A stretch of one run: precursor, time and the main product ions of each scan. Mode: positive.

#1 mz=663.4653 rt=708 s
Peak m/z,I(rel) (%)
663.4631,100
663.5602,3

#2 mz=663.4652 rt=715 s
Peak m/z,I(rel) (%)
283.2619,1
663.4628,100

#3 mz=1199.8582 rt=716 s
Peak m/z,I(rel) (%)
61.9700,1
100.9063,1
130.1630,1
135.0365,1
431.8418,1
926.9103,1
1109.1544,1
1189.2604,1
1199.8527,100

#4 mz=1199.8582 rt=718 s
Peak m/z,I(rel) (%)
57.9696,1
58.9417,1
69.9015,1
127.1223,1
162.1559,1
175.1877,1
198.7998,1
228.9122,1
279.8732,1
313.0367,1
342.1257,1
480.0312,1
602.1774,1
712.1761,1
795.4289,1
801.5060,1
942.9454,1
1035.1483,1
1141.8099,1
1199.8517,100

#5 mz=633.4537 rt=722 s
Peak m/z,I(rel) (%)
633.4524,100
633.5414,3
633.5829,3

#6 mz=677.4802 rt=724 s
Peak m/z,I(rel) (%)
677.4778,100
677.5767,3
677.6207,3

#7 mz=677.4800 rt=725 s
Peak m/z,I(rel) (%)
677.4771,100

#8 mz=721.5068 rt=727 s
Peak m/z,I(rel) (%)
721.5036,100

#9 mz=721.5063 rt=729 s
Peak m/z,I(rel) (%)
721.5040,100
721.6628,3

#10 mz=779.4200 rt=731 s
Peak m/z,I(rel) (%)
659.4672,2
660.4754,1
779.4189,100

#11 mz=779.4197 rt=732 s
Peak m/z,I(rel) (%)
659.4708,100
660.4692,57

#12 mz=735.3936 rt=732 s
Peak m/z,I(rel) (%)
52.0382,44
55.9985,41
56.0007,38
59.0558,43
72.0904,45
96.8658,43
143.0416,52
225.1228,42
239.1691,53
399.2803,50
458.3195,46
480.1919,43
501.2841,52
523.3896,66
535.3008,48
615.4347,100
631.8689,47
665.7550,44
728.0370,53

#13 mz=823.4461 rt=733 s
Peak m/z,I(rel) (%)
59.9134,25
63.0949,23
76.0881,28
76.9444,24
80.9293,23
106.0712,23
142.8970,26
150.0971,25
168.1640,26
173.1827,29
253.7575,26
340.6897,25
385.2917,42
589.3970,30
633.4393,37
703.4807,66
704.4995,100
705.4862,52
736.7341,25
810.3730,31
821.5670,89

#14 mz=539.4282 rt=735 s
Peak m/z,I(rel) (%)
539.4258,100

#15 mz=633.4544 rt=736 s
Peak m/z,I(rel) (%)
283.2626,1
309.2777,1
633.4519,100

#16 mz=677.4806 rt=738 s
Peak m/z,I(rel) (%)
677.3547,4
677.4773,100

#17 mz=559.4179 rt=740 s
Peak m/z,I(rel) (%)
559.4155,100

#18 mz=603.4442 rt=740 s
Peak m/z,I(rel) (%)
602.4388,2
603.4417,100

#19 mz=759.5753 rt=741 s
Peak m/z,I(rel) (%)
51.9398,1
70.8980,1
78.9036,1
82.9137,1
89.9449,1
92.9644,1
94.0528,1
107.8689,1
140.8817,1
144.0934,1
147.8906,1
166.8709,1
171.9475,1
227.9122,1
228.9720,1
229.1117,1
280.0673,1
283.7679,1
332.4112,1
544.1710,1
604.6925,1
759.5712,100

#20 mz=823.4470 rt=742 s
Peak m/z,I(rel) (%)
69.9135,32
74.1020,46
74.9015,25
128.9887,28
142.9738,27
145.1481,33
267.2401,28
271.0003,31
317.1199,28
328.7465,29
386.3810,30
529.6633,35
703.4743,72
704.4860,64
718.6190,28
795.7988,35
817.1588,36
821.5620,100

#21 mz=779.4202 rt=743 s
Peak m/z,I(rel) (%)
86.0966,32
101.1310,29
102.0504,30
103.9803,33
115.0144,30
157.8515,31
181.0665,33
386.3788,32
483.2361,42
659.4612,57
660.4608,100
763.7335,36
777.5327,85

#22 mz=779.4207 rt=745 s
Peak m/z,I(rel) (%)
545.0580,23
623.5880,23
659.4707,100
660.4677,63
777.5273,47

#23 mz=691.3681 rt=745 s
Peak m/z,I(rel) (%)
59.9044,26
103.1033,26
309.2767,100
364.3094,31
378.9030,29
390.3596,36
405.0362,33
571.4113,86
572.4142,63

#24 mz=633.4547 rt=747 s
Peak m/z,I(rel) (%)
283.2619,1
633.4522,100

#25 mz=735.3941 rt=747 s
Peak m/z,I(rel) (%)
61.9164,81
68.9862,79
85.8759,92
121.8814,96
124.0432,75
179.1562,84
196.8168,96
253.9345,97
327.0556,100
589.4063,88
609.4636,90

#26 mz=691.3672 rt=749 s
Peak m/z,I(rel) (%)
54.0026,1
56.0406,1
70.0669,1
76.0896,1
89.0265,1
102.9950,1
111.8814,1
139.1237,1
158.1825,1
206.7858,1
306.0371,1
309.2777,8
311.2944,2
340.2096,1
532.8858,1
571.4098,3
572.4139,4
573.4884,1
574.3491,1
578.4207,1
640.6205,1
691.3732,100

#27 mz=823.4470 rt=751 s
Peak m/z,I(rel) (%)
50.0281,1
70.9463,1
78.0399,1
79.0235,1
112.9954,1
118.8428,1
190.7930,1
221.1578,1
292.7162,1
298.0026,1
385.2897,1
413.3482,1
485.3252,1
604.3883,1
703.4860,1
704.4845,1
778.6398,1
823.4442,100

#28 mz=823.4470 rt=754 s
Peak m/z,I(rel) (%)
55.9258,1
83.9521,1
89.9785,1
150.9126,1
154.1112,1
167.8844,1
244.1178,1
257.1481,1
283.2623,1
364.0343,1
378.9757,1
450.3329,1
506.9561,1
550.4929,1
571.6635,1
664.0322,1
696.4755,1
703.4813,2
704.4827,1
744.7538,1
775.5696,1
804.5397,1
823.4419,100

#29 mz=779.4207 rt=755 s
Peak m/z,I(rel) (%)
58.9971,1
76.8960,1
88.8886,1
91.9401,1
107.1462,1
152.0370,1
158.0208,1
279.3005,1
283.1001,1
294.6950,1
329.7892,1
368.0300,1
368.3863,1
519.9692,1
659.4623,2
660.4686,1
734.8458,1
779.4181,100

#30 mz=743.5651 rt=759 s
Peak m/z,I(rel) (%)
709.5455,1
743.5612,100

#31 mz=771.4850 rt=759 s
Peak m/z,I(rel) (%)
486.5579,1
493.2590,2
523.2668,2
539.2949,2
566.2861,40
567.2938,100

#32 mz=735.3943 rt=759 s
Peak m/z,I(rel) (%)
52.9760,33
58.9367,38
77.9516,38
103.0489,37
110.9428,40
111.9450,36
121.0838,37
131.1708,43
143.0964,36
150.0081,37
187.9056,36
196.0279,37
197.2138,35
235.9081,39
289.2386,38
312.3747,42
332.9869,40
348.8227,41
368.7266,44
392.1978,40
399.1648,39
408.7085,38
426.7292,37
508.3715,38
533.2513,40
575.5811,37
615.4357,100
616.4404,97

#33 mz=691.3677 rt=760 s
Peak m/z,I(rel) (%)
51.0131,14
51.9138,16
85.8958,16
87.1022,15
88.8617,19
156.8329,18
228.9493,17
309.2780,47
311.3005,28
341.9124,19
383.2740,27
450.2985,33
454.9616,18
503.1755,17
571.4138,100
572.4166,60
624.7740,16
647.2080,16
675.3589,17

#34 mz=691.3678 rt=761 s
Peak m/z,I(rel) (%)
51.9622,14
53.0840,16
63.9045,15
111.9397,16
115.0476,17
120.0573,16
168.8003,19
252.1940,17
286.2929,16
309.2770,100
383.2741,19
475.3335,15
500.1405,15
571.4145,74
572.4166,40
622.6229,18
668.9634,19
683.5530,16

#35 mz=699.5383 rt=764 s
Peak m/z,I(rel) (%)
699.5352,100

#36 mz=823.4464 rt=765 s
Peak m/z,I(rel) (%)
60.0471,1
73.0292,1
80.9249,1
105.8512,1
150.0179,1
161.0465,1
249.2830,1
277.7143,1
304.0644,1
305.1458,1
329.1415,1
354.0617,1
375.4436,1
385.2894,1
402.3692,1
568.7837,1
594.0370,1
595.7626,1
648.5669,1
701.6628,1
703.4865,1
704.4822,1
712.7272,1
740.9644,1
746.1597,1
823.4427,100

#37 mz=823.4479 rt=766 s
Peak m/z,I(rel) (%)
63.9308,1
121.0704,1
251.8570,1
269.2805,1
279.0502,1
376.1472,1
417.8497,1
463.2645,1
517.1993,1
703.4803,2
704.4875,2
823.4425,100

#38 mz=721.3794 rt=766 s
Peak m/z,I(rel) (%)
50.9139,8
54.9313,8
74.8804,8
108.1374,7
129.9819,8
136.0336,7
138.9377,9
139.8286,8
173.9754,10
215.9025,8
271.8999,10
315.9440,9
481.7533,8
600.8832,8
602.4266,10
702.2842,8
721.3693,100

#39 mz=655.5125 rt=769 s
Peak m/z,I(rel) (%)
655.5095,100

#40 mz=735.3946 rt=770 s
Peak m/z,I(rel) (%)
50.0207,65
50.0710,66
72.9344,73
92.9763,66
97.9780,70
195.1081,75
299.2289,80
320.8474,70
412.4373,100
507.0247,76
554.0557,76
555.3820,77
610.7537,76
675.6042,74
720.7177,76

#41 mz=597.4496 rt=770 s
Peak m/z,I(rel) (%)
297.2386,1
339.2493,7
340.2526,1
341.2651,30
342.2683,5
369.2610,1
597.4476,100

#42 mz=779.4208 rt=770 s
Peak m/z,I(rel) (%)
341.2652,1
659.4658,2
660.4732,2
777.5275,1
779.4160,100

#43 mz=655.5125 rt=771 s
Peak m/z,I(rel) (%)
655.5090,100

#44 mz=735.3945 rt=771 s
Peak m/z,I(rel) (%)
59.8936,77
64.9179,76
66.9556,83
70.0179,80
72.0581,100
107.0338,97
118.9606,91
176.7869,93
268.2720,93
301.9666,85
357.4294,90
376.4548,87

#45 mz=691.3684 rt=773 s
Peak m/z,I(rel) (%)
115.0982,7
178.0680,7
181.0091,7
289.9132,9
307.2628,9
309.2777,100
571.4169,42
572.4161,19

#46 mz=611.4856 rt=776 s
Peak m/z,I(rel) (%)
611.4832,100

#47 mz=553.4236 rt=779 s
Peak m/z,I(rel) (%)
295.2236,5
296.2267,1
297.1836,2
297.2391,15
298.2425,2
553.4229,100

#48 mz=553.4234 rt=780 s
Peak m/z,I(rel) (%)
295.2231,6
296.2267,1
297.1828,2
297.2387,15
298.2421,2
553.4209,100

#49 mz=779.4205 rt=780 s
Peak m/z,I(rel) (%)
659.4630,2
660.4622,1
777.5209,1
779.4163,100

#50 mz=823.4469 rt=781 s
Peak m/z,I(rel) (%)
68.9524,1
166.9340,1
169.2066,1
227.9300,1
283.2632,1
302.2626,1
341.2646,1
356.3549,1
378.9837,1
385.2897,1
413.8293,1
422.1917,1
536.0265,1
544.6670,1
566.9710,1
703.4939,3
704.4841,1
808.9869,1
823.4417,100

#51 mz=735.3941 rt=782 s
Peak m/z,I(rel) (%)
54.0092,18
61.9860,16
72.1045,19
101.8486,19
114.9512,18
117.0518,23
150.1885,19
153.8622,19
338.9445,23
361.8342,18
407.6570,20
449.2970,100
450.6861,20
516.8197,20
614.9414,18
615.4294,42
639.5793,19
682.1443,19

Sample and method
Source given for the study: environmental samples
Mass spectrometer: LTQ Orbitrap Elite
Study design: Coastal water and aerosol were sampled near a polluted river mouth and a reference pier to test whether coastal water pollution transfers to the air in sea spray aerosol. Non-targeted LC-MS/MS profiled dissolved organic matter in water and aerosol extracts from several sites.
Sample: method: LC-MS/MS positive mode, LTQ Orbitrap Elite; site: Tijuana River; latitude and longitude as deposited: 32.55 N, 117.08 W; setting: river water (Tijuana River); extract: PPL solid-phase extraction; material: seawater or river water
Title: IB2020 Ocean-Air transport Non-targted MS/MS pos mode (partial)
